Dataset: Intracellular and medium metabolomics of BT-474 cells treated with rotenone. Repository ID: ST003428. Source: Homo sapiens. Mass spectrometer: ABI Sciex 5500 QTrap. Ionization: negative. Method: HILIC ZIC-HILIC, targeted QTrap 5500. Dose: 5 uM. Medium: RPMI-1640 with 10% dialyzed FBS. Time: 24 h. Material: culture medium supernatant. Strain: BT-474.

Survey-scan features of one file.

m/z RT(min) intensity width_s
269.249 0.79 2.9e3 6
269.249 1.00 2.2e3 10
227.202 1.23 4.5e3 20
253.217 1.35 1.3e4 13
255.230 1.36 1.2e5 13
269.249 1.40 5.0e3 11
78.960 2.05 2.3e2 5
88.052 2.55 3.0e4 4
73.030 2.69 6.3e4 10
78.960 3.23 1.6e2 24
78.960 3.42 1.6e2 24
44.998 3.58 7.7e5 120
147.045 3.64 2.9e2 10
78.960 4.06 3.1e2 7
78.960 4.34 1.8e2 3
147.045 4.36 4.3e2 6
78.960 4.45 4.3e2 3
88.040 4.54 8.1e3 105
78.960 4.58 3.1e2 6
78.960 4.88 3.3e2 7
78.960 5.11 4.1e2 9
78.960 5.30 6.6e2 3
78.960 5.32 5.8e2 7
120.012 5.35 1.8e4 3
78.960 5.35 5.0e2 6
78.960 5.48 5.9e2 8
78.960 5.66 5.0e2 4
78.960 5.80 3.3e2 5
78.960 6.09 4.1e2 4
88.040 6.30 6.5e3 5
78.960 6.32 3.1e2 11
79.957 6.43 4.2e3 4
78.960 6.50 4.9e2 6
88.040 6.58 6.2e3 9
87.009 6.61 2.7e3 26
102.056 6.63 3.4e3 18
71.014 6.70 4.6e4 4
71.014 6.73 4.9e4 7
88.040 6.73 7.3e3 14
99.009 6.75 2.6e3 9
